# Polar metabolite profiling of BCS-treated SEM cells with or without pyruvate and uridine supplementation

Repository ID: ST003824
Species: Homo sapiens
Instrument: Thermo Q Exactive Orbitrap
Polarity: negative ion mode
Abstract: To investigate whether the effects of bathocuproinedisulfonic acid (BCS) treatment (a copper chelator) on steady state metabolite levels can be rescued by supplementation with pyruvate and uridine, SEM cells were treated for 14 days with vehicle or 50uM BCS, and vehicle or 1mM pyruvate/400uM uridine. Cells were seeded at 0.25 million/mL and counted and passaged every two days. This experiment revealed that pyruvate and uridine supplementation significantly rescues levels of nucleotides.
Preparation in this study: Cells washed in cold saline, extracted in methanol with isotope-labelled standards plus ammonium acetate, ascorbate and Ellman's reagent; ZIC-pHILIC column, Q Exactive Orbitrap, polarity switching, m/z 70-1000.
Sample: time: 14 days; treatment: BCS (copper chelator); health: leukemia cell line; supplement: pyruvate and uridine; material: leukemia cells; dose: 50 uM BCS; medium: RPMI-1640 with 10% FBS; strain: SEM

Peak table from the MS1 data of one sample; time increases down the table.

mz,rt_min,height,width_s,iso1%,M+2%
321.095,9.62,7.1e4,12,-,-
380.047,9.62,7.1e4,16,-,-
138.014,9.62,6.9e4,6,-,-
337.063,9.62,6.2e4,6,-,-
338.073,9.62,6.0e4,10,-,-
331.047,9.62,5.7e4,10,-,-
366.972,9.62,5.4e4,4,-,-
100.986,9.62,5.4e4,7,-,-
366.068,9.64,1.1e5,18,-,-
425.004,9.64,5.8e4,10,-,-
163.073,9.65,1.2e5,37,-,-
150.002,9.65,1.1e5,169,-,-
185.969,9.65,1.0e5,19,-,-
124.023,9.65,9.5e4,21,-,-
93.001,9.65,9.2e4,22,-,-
198.060,9.65,6.9e4,10,-,-
280.983,9.65,6.0e4,8,-,-
428.057,9.65,5.8e4,9,-,-
174.964,9.67,2.9e5,7,-,-
350.073,9.67,2.2e5,10,-,-
197.996,9.67,1.7e5,13,-,-
329.112,9.67,1.7e5,7,18,-
237.124,9.67,1.4e5,86,-,-
242.176,9.67,1.0e5,15,-,-
261.073,9.67,1.0e5,12,-,-
186.953,9.67,9.0e4,12,-,-
125.024,9.67,8.2e4,25,-,-
100.040,9.67,6.7e4,9,-,-
217.016,9.67,6.4e4,6,-,-
197.913,9.67,6.2e4,6,-,-
197.007,9.67,5.9e4,6,-,-
109.029,9.67,5.8e4,9,-,-
124.040,9.67,5.8e4,12,-,-
336.327,9.67,5.6e4,9,-,-
568.130,9.69,6.8e4,15,13,-
534.122,9.70,4.6e5,3,23,-
78.959,9.70,2.9e5,6,-,-
92.022,9.70,1.6e5,506,-,-
279.939,9.70,1.5e5,10,-,-
358.091,9.70,1.5e5,3,-,-
298.047,9.70,1.4e5,74,-,-
177.092,9.70,1.3e5,170,-,-
93.019,9.70,1.1e5,97,-,-
156.030,9.70,1.1e5,12,-,-
135.045,9.70,9.8e4,25,-,-
155.108,9.70,8.8e4,15,-,-
123.015,9.70,8.4e4,25,-,-
100.012,9.70,8.3e4,19,-,-
112.040,9.70,8.2e4,18,-,-
214.985,9.70,7.0e4,16,-,-
138.015,9.70,5.6e4,10,-,-
550.117,9.72,1.4e5,15,26,-
154.027,9.72,7.9e5,12,-,-
130.051,9.72,6.5e5,10,-,-
134.047,9.72,2.1e5,18,-,-
98.025,9.72,1.6e5,141,-,-
197.977,9.72,1.6e5,18,-,-
320.063,9.72,1.1e5,18,-,-
159.030,9.72,9.1e4,18,-,-
337.094,9.72,7.1e4,7,-,-
232.946,9.72,5.7e4,12,-,-
137.940,9.72,5.7e4,16,-,-
145.123,9.72,5.6e4,13,-,-
221.082,9.72,5.4e4,6,-,-
143.108,9.75,1.1e6,71,-,-
115.076,9.75,9.2e5,167,-,-
168.043,9.75,5.1e5,13,-,-
114.019,9.75,1.9e5,16,-,-
88.040,9.75,1.4e5,16,-,-
229.958,9.75,9.4e4,12,-,-
218.035,9.75,8.9e4,13,-,-
299.044,9.75,8.6e4,123,-,-
131.082,9.75,8.2e4,9,-,-
226.048,9.75,5.7e4,6,-,-
490.874,9.75,5.3e4,71,-,-
280.035,9.77,1.8e5,7,-,-
435.078,9.77,7.7e5,15,18,4
122.985,9.77,2.9e5,13,-,-
152.012,9.77,1.9e5,12,-,-
185.082,9.77,1.8e5,505,-,-
228.064,9.77,1.4e5,9,-,-
95.962,9.77,9.7e4,13,-,-
163.113,9.77,7.9e4,30,-,-
174.088,9.77,7.5e4,7,-,-
160.062,9.77,7.3e4,9,-,-
114.056,9.77,5.7e4,12,-,-
261.061,9.77,5.6e4,7,-,-
174.013,9.77,5.5e4,24,-,-
78.959,9.80,4.9e5,7,-,-
136.040,9.80,2.4e5,219,-,-
242.080,9.80,1.5e5,15,-,-
245.062,9.80,1.5e5,12,-,-
143.035,9.80,9.8e4,28,-,-
113.061,9.80,8.7e4,39,-,-
187.061,9.80,7.9e4,36,-,-
97.029,9.80,5.9e4,6,-,-
374.086,9.82,1.4e5,12,24,-
152.035,9.82,8.7e4,31,-,-
205.035,9.82,7.9e4,10,-,-
92.025,9.82,5.6e4,9,-,-
